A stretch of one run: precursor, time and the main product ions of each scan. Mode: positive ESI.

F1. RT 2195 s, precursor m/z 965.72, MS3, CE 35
{519.421, 99}
{537.296, 205}
{650.583, 115}
{715.543, 130}
{723.513, 140}
{733.545, 639}
{734.548, 110}
{751.554, 1000}
{852.596, 201}
{947.625, 535}

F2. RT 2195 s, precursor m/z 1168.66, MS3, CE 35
{650.384, 40}
{733.367, 42}
{751.589, 61}
{965.587, 1000}

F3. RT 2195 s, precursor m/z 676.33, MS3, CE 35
{559.827, 408}
{587.709, 277}
{596.563, 462}
{597.182, 433}
{629.212, 212}
{638.805, 321}
{643.358, 463}
{664.528, 238}
{667.047, 1000}
{667.884, 505}

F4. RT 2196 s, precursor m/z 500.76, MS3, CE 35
{249.032, 315}
{377.327, 240}
{388.895, 1000}
{398.010, 221}
{402.262, 264}
{405.942, 338}
{418.300, 222}
{471.746, 299}
{492.053, 413}
{495.014, 225}

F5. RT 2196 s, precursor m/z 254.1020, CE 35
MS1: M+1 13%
{182.120, 43}
{208.017, 1000}
{235.927, 677}

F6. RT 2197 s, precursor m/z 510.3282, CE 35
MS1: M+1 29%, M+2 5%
{213.069, 1000}
{312.232, 210}
{395.218, 45}

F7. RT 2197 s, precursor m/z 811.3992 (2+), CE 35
{291.967, 84}
{495.255, 94}
{584.821, 225}
{657.200, 203}
{665.626, 178}
{721.410, 82}
{730.226, 411}
{965.641, 1000}
{1168.570, 619}
{1330.607, 540}

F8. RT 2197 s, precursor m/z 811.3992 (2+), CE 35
{584.854, 409}
{657.193, 420}
{665.730, 214}
{730.215, 373}
{730.818, 127}
{965.604, 1000}
{966.708, 251}
{1168.562, 583}
{1169.550, 217}
{1330.595, 340}

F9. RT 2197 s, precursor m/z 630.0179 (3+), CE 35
{416.342, 289}
{509.527, 1000}
{565.892, 973}
{566.576, 334}
{618.768, 223}
{663.123, 543}
{687.617, 213}
{758.491, 660}
{857.814, 330}
{871.566, 410}

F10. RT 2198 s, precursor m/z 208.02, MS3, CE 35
{135.948, 1000}

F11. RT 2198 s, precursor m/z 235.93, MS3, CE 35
{164.049, 47}
{208.088, 1000}

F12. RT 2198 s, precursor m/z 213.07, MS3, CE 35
{69.945, 290}
{115.978, 1000}

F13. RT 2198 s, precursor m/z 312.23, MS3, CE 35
{169.124, 183}
{196.976, 1000}
{213.067, 334}

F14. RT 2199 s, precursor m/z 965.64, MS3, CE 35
{519.385, 59}
{537.480, 96}
{638.387, 77}
{650.396, 157}
{707.474, 86}
{723.630, 78}
{733.389, 639}
{751.503, 1000}
{912.815, 62}
{947.482, 331}

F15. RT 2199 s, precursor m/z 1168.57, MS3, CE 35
{751.573, 149}
{947.691, 57}
{965.534, 1000}

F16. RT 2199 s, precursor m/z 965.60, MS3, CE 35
{308.132, 132}
{650.609, 259}
{707.709, 126}
{715.519, 193}
{723.290, 119}
{733.582, 933}
{751.433, 1000}
{755.598, 151}
{852.624, 174}
{947.624, 973}

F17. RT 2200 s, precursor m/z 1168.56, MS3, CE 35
{620.566, 33}
{733.629, 42}
{751.586, 272}
{947.416, 158}
{965.573, 1000}
{966.223, 63}

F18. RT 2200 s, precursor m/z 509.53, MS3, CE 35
{424.284, 383}
{444.879, 522}
{454.185, 890}
{459.841, 576}
{483.365, 213}
{486.475, 354}
{491.618, 947}
{492.486, 500}
{495.539, 871}
{500.520, 1000}

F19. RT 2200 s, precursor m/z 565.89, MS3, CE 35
{407.943, 103}
{454.126, 109}
{509.424, 167}
{510.198, 121}
{516.574, 501}
{543.315, 100}
{547.815, 192}
{548.471, 479}
{552.243, 447}
{557.336, 1000}

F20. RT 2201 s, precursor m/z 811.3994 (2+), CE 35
{584.943, 372}
{657.128, 378}
{665.722, 150}
{730.512, 366}
{965.587, 1000}
{966.689, 265}
{1168.620, 491}
{1169.614, 148}
{1330.564, 336}
{1331.731, 95}

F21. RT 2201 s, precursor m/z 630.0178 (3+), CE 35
{415.288, 304}
{416.330, 504}
{459.905, 334}
{509.516, 1000}
{565.914, 967}
{566.522, 475}
{618.802, 478}
{662.962, 397}
{758.479, 685}
{871.674, 448}

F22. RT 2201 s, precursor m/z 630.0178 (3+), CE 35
{416.287, 417}
{460.072, 324}
{509.574, 941}
{565.948, 1000}
{566.573, 589}
{619.257, 278}
{663.187, 403}
{758.420, 678}
{857.893, 301}
{871.592, 593}

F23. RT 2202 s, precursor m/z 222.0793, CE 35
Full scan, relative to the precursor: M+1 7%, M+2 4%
{173.994, 126}
{175.932, 262}
{203.918, 1000}

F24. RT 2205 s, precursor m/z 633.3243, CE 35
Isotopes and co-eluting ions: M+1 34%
{233.064, 43}
{245.138, 168}
{261.070, 149}
{355.226, 90}
{373.273, 111}
{389.163, 1000}
{615.398, 33}

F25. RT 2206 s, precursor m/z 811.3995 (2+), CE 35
{584.920, 323}
{657.162, 386}
{665.741, 268}
{730.412, 299}
{965.591, 1000}
{966.702, 322}
{1168.654, 515}
{1169.593, 196}
{1330.539, 380}
{1331.702, 194}

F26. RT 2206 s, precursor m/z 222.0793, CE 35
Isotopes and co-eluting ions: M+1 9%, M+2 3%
{174.123, 132}
{175.994, 290}
{203.907, 1000}

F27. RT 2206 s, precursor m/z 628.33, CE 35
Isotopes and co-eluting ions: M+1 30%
{284.176, 46}
{415.240, 1000}
{497.243, 54}

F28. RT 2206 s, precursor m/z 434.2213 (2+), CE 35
{263.112, 407}
{264.246, 42}
{321.418, 120}
{360.779, 119}
{411.469, 113}
{425.564, 168}
{577.453, 52}
{605.414, 1000}
{606.384, 260}
{720.492, 50}

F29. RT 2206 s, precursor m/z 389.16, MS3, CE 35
{128.897, 36}
{233.122, 257}
{243.292, 208}
{260.538, 125}
{261.179, 1000}
{278.181, 66}
{344.014, 56}
{360.991, 36}
{371.468, 133}
{372.338, 231}

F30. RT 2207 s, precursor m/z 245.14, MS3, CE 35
{70.105, 646}
{116.041, 864}
{148.015, 1000}
{199.107, 961}
{227.144, 959}

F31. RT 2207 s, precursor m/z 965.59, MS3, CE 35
{391.254, 90}
{537.392, 91}
{622.361, 89}
{650.716, 210}
{707.673, 135}
{733.457, 792}
{751.490, 1000}
{755.588, 133}
{852.602, 159}
{947.494, 443}

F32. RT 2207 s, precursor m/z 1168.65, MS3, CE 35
{671.104, 61}
{715.625, 41}
{733.820, 47}
{751.489, 129}
{965.663, 1000}

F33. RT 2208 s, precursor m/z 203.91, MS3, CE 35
{175.895, 1000}

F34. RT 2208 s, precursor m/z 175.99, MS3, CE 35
{103.956, 557}
{127.984, 1000}

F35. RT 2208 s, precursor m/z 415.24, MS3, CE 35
{155.078, 49}
{186.967, 44}
{197.123, 67}
{243.146, 349}
{261.164, 112}
{284.115, 1000}
{302.155, 97}
{318.132, 132}
{369.323, 160}
{397.237, 414}

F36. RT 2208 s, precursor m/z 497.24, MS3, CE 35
{234.283, 39}
{284.179, 1000}
{298.151, 39}
{342.891, 51}
{398.366, 108}
{462.271, 124}
{469.153, 161}
{480.155, 853}

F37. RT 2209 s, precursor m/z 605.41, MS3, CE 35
{351.345, 36}
{372.286, 31}
{450.346, 220}
{468.373, 124}
{474.350, 72}
{492.315, 186}
{577.434, 1000}
{578.479, 91}
{587.458, 133}

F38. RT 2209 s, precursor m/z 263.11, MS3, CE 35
{137.683, 176}
{165.947, 838}
{217.270, 1000}
{244.948, 218}

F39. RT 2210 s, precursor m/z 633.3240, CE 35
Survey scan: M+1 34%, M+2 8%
{233.150, 51}
{245.097, 207}
{261.057, 142}
{355.243, 120}
{373.167, 179}
{388.683, 71}
{389.316, 1000}
{405.240, 42}
{486.431, 39}
{615.420, 48}

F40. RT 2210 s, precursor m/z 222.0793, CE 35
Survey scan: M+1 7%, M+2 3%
{174.091, 153}
{175.923, 282}
{203.880, 1000}

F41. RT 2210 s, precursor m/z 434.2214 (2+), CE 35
{263.122, 402}
{264.151, 51}
{321.276, 104}
{360.933, 171}
{411.499, 155}
{425.570, 131}
{577.537, 61}
{605.407, 1000}
{606.502, 315}
{720.524, 48}

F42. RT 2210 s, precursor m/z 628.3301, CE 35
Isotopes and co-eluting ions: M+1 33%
{284.151, 34}
{415.288, 1000}
{497.260, 55}

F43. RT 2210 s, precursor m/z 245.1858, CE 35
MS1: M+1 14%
{86.004, 1000}
{131.988, 117}
{199.026, 248}
{227.031, 307}

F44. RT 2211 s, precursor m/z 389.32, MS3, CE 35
{129.058, 96}
{233.183, 272}
{243.183, 180}
{261.042, 1000}
{262.318, 35}
{270.201, 41}
{343.757, 40}
{361.148, 77}
{371.279, 65}
{372.346, 254}

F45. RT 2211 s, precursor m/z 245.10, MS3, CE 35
{148.077, 1000}
{227.204, 474}

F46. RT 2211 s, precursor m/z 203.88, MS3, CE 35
{175.924, 1000}

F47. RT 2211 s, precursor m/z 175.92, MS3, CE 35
{103.944, 716}
{128.041, 1000}

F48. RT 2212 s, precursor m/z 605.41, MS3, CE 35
{450.389, 217}
{468.325, 65}
{474.350, 65}
{492.311, 253}
{577.412, 1000}
{578.520, 77}
{587.440, 146}

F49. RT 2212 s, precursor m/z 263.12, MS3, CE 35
{120.030, 63}
{166.098, 650}
{217.061, 1000}
{256.993, 59}

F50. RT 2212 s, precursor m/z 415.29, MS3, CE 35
{186.908, 72}
{197.167, 61}
{243.128, 270}
{256.222, 32}
{261.161, 110}
{284.143, 1000}
{302.199, 73}
{318.178, 136}
{369.289, 161}
{397.271, 286}

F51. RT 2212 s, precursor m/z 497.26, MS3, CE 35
{227.400, 49}
{244.256, 61}
{256.378, 84}
{284.118, 847}
{381.336, 55}
{398.221, 93}
{462.090, 310}
{469.352, 83}
{479.117, 168}
{480.223, 1000}

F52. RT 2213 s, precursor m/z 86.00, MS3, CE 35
{68.896, 1000}

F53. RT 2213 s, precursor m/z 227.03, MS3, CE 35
{198.970, 1000}

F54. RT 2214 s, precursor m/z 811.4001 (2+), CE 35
{292.069, 105}
{495.126, 107}
{584.788, 236}
{656.790, 198}
{665.913, 157}
{730.332, 215}
{947.710, 125}
{965.662, 1000}
{1168.579, 626}
{1330.685, 755}

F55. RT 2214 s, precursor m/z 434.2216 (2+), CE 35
{263.151, 401}
{321.387, 139}
{360.867, 157}
{411.282, 110}
{425.561, 155}
{450.404, 51}
{577.470, 60}
{605.378, 1000}
{606.503, 260}
{720.457, 60}

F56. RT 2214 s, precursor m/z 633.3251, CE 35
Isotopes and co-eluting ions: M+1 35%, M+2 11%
{233.177, 74}
{245.111, 163}
{261.053, 164}
{355.257, 126}
{356.248, 34}
{373.174, 140}
{389.230, 1000}
{405.299, 59}
{615.590, 35}

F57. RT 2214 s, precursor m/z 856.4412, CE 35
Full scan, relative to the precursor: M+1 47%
{397.274, 32}
{496.353, 66}
{593.521, 31}
{610.364, 122}
{643.409, 1000}
{692.430, 59}
{709.434, 188}

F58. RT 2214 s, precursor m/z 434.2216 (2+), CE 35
{263.152, 456}
{264.226, 61}
{321.219, 147}
{360.975, 154}
{411.483, 163}
{425.543, 202}
{513.390, 63}
{605.418, 1000}
{606.417, 382}
{720.477, 65}

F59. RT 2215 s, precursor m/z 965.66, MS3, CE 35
{504.700, 101}
{537.308, 90}
{622.592, 137}
{637.220, 148}
{650.779, 304}
{715.395, 397}
{733.656, 228}
{751.631, 1000}

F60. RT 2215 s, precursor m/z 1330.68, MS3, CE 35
{603.770, 679}
{1127.237, 1000}
{1153.121, 652}
{1168.591, 630}

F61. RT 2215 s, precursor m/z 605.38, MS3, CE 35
{450.395, 185}
{468.424, 78}
{474.405, 100}
{492.322, 238}
{577.428, 1000}
{578.424, 99}
{587.368, 148}

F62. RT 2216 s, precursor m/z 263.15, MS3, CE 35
{166.102, 354}
{176.070, 104}
{217.139, 1000}
{245.059, 256}

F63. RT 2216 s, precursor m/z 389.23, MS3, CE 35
{233.167, 248}
{243.292, 83}
{261.074, 1000}
{270.175, 39}
{344.057, 62}
{361.189, 137}
{371.187, 70}
{372.355, 262}

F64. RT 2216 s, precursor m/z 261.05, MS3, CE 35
{144.606, 39}
{233.118, 1000}

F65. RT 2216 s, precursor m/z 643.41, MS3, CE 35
{284.190, 275}
{320.223, 42}
{365.152, 111}
{369.342, 142}
{397.242, 638}
{450.320, 54}
{468.317, 207}
{478.377, 254}
{496.402, 1000}
{625.396, 133}

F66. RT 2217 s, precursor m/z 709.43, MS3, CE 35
{397.371, 169}
{496.229, 188}
{577.154, 72}
{593.362, 243}
{596.263, 78}
{610.460, 160}
{674.346, 188}
{681.092, 107}
{681.699, 153}
{692.436, 1000}

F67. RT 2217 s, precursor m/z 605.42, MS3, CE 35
{379.261, 31}
{450.401, 196}
{468.339, 65}
{474.303, 84}
{475.360, 32}
{492.310, 282}
{577.411, 1000}
{578.483, 131}
{587.402, 142}
{588.493, 32}

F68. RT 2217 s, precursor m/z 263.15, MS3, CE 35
{166.004, 1000}
{217.304, 644}
{246.306, 280}

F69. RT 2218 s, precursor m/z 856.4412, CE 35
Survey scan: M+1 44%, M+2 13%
{397.221, 35}
{496.337, 44}
{593.287, 37}
{610.418, 126}
{643.367, 1000}
{692.360, 63}
{709.454, 197}

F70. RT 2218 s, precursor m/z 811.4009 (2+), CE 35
{584.919, 314}
{657.013, 165}
{730.357, 343}
{769.558, 193}
{835.336, 147}
{891.363, 438}
{908.584, 318}
{965.451, 1000}
{1168.604, 575}
{1330.494, 347}

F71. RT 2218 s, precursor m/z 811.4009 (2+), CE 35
{274.145, 75}
{291.998, 111}
{584.770, 277}
{657.151, 243}
{665.809, 197}
{721.459, 102}
{730.235, 412}
{965.607, 1000}
{1168.666, 604}
{1330.695, 441}

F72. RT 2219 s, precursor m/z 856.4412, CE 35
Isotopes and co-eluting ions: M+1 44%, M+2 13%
{496.335, 45}
{610.394, 109}
{611.434, 31}
{643.394, 1000}
{644.391, 302}
{692.414, 45}
{709.458, 188}
{710.541, 45}

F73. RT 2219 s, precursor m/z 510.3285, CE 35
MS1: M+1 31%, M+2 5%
{213.117, 1000}
{312.169, 175}
{395.196, 60}
{500.232, 30}

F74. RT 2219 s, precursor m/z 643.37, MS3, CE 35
{284.127, 181}
{365.227, 106}
{369.301, 151}
{379.273, 49}
{397.295, 613}
{450.342, 40}
{468.330, 223}
{478.376, 244}
{496.355, 1000}
{625.471, 110}

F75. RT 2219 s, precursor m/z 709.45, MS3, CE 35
{397.250, 121}
{496.403, 190}
{575.330, 95}
{579.259, 126}
{593.412, 180}
{610.364, 137}
{674.414, 291}
{681.431, 331}
{691.538, 281}
{692.450, 1000}

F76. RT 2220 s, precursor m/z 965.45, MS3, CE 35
{391.017, 213}
{595.970, 165}
{604.523, 612}
{656.210, 431}
{723.510, 201}
{733.680, 310}
{751.771, 1000}
{912.565, 225}
{931.686, 201}
{947.163, 225}

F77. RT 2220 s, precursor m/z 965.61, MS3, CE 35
{409.335, 83}
{537.138, 142}
{650.613, 163}
{707.464, 88}
{715.479, 106}
{733.521, 626}
{751.602, 1000}
{755.534, 70}
{852.617, 205}
{947.619, 289}

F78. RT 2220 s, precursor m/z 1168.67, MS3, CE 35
{501.143, 33}
{733.709, 54}
{751.508, 237}
{755.360, 33}
{936.326, 45}
{947.698, 34}
{965.587, 1000}

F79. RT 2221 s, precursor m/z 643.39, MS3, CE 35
{243.044, 43}
{284.180, 222}
{365.138, 131}
{369.336, 145}
{397.264, 492}
{450.432, 50}
{468.384, 190}
{478.420, 195}
{496.339, 1000}
{625.504, 88}

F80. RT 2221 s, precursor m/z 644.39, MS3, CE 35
{284.270, 175}
{285.143, 97}
{370.315, 99}
{397.198, 221}
{398.264, 361}
{469.354, 127}
{479.383, 260}
{496.420, 263}
{497.386, 1000}
{626.443, 88}

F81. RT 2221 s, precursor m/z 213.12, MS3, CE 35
{69.891, 233}
{116.040, 1000}

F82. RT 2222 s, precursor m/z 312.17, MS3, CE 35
{197.111, 1000}
{213.185, 547}

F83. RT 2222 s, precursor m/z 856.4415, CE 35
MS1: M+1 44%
{397.243, 30}
{496.359, 45}
{610.436, 118}
{643.402, 1000}
{692.344, 56}
{709.462, 170}

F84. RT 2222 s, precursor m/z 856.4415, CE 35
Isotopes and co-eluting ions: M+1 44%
{496.343, 41}
{593.287, 36}
{610.384, 117}
{643.391, 1000}
{644.388, 250}
{692.353, 55}
{709.405, 184}
{710.394, 67}

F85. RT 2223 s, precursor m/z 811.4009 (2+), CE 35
{702.268, 535}
{788.060, 572}
{826.760, 369}
{844.784, 393}
{893.747, 514}
{902.785, 428}
{965.690, 530}
{1068.276, 340}
{1168.669, 1000}
{1330.470, 400}

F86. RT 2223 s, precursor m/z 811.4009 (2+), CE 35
{495.208, 107}
{575.840, 78}
{584.741, 401}
{657.245, 340}
{665.747, 128}
{730.428, 352}
{965.614, 1000}
{1168.542, 615}
{1330.651, 379}
{1407.501, 86}

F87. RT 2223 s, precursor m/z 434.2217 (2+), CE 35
{263.150, 422}
{312.779, 52}
{321.395, 276}
{360.936, 163}
{411.621, 167}
{425.497, 218}
{577.506, 53}
{605.385, 1000}
{606.409, 379}
{607.352, 53}

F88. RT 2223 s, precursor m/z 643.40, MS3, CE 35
{284.127, 219}
{320.342, 33}
{365.091, 107}
{369.276, 139}
{397.208, 584}
{450.273, 67}
{468.366, 210}
{478.371, 295}
{496.389, 1000}
{625.494, 146}

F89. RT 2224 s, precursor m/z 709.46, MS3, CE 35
{397.166, 93}
{575.035, 91}
{575.646, 102}
{593.317, 277}
{610.452, 118}
{664.535, 101}
{674.463, 148}
{681.566, 292}
{691.525, 162}
{692.517, 1000}

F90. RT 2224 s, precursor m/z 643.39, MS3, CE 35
{284.190, 210}
{320.187, 38}
{365.219, 109}
{369.313, 186}
{397.227, 568}
{450.373, 52}
{468.342, 211}
{478.369, 242}
{496.278, 1000}
{625.483, 140}

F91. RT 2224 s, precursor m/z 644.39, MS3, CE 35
{284.194, 191}
{285.239, 206}
{369.279, 89}
{370.324, 95}
{397.235, 248}
{398.312, 458}
{469.406, 125}
{479.343, 376}
{496.313, 292}
{497.305, 1000}

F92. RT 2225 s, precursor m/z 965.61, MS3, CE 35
{522.230, 173}
{620.510, 178}
{650.099, 190}
{715.603, 221}
{716.399, 114}
{723.336, 150}
{733.604, 237}
{734.720, 144}
{751.599, 1000}
{947.732, 282}

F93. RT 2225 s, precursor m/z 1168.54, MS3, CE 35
{705.608, 43}
{733.472, 48}
{751.402, 68}
{965.594, 1000}
{1030.718, 32}

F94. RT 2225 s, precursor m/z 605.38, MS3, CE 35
{337.177, 63}
{355.255, 41}
{379.231, 55}
{450.291, 246}
{468.381, 130}
{474.314, 84}
{492.344, 311}
{577.421, 1000}
{578.379, 207}
{587.477, 245}

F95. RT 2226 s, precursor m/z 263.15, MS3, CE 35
{165.965, 1000}
{217.175, 290}
{245.012, 389}

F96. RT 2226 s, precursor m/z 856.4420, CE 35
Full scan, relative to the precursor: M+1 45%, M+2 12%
{496.303, 39}
{593.308, 31}
{610.377, 117}
{611.387, 30}
{643.412, 1000}
{644.411, 252}
{692.324, 54}
{709.437, 184}
{710.431, 55}

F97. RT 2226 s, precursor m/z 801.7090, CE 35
{773.236, 525}
{781.150, 964}
{786.833, 755}
{788.125, 618}
{789.535, 761}
{792.342, 1000}

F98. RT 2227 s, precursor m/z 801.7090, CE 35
{701.922, 403}
{738.751, 889}
{760.776, 400}
{765.306, 514}
{776.628, 531}
{781.183, 1000}
{783.815, 950}
{789.132, 462}

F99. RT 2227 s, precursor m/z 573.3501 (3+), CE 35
{242.107, 51}
{406.042, 190}
{493.158, 55}
{667.539, 260}
{668.634, 73}
{739.301, 1000}
{740.206, 187}
{810.547, 269}
{811.558, 114}
{908.657, 102}

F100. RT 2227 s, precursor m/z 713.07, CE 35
{583.633, 674}
{687.517, 411}
{692.476, 523}
{698.977, 1000}
{700.000, 756}
{702.231, 652}
{703.695, 364}

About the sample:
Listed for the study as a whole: food metagenome, blank sample
Mass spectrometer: LTQ-FT (Thermo Fisher Scientific)
This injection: organism: food metagenome; food: Cheese (Parmesan)
Data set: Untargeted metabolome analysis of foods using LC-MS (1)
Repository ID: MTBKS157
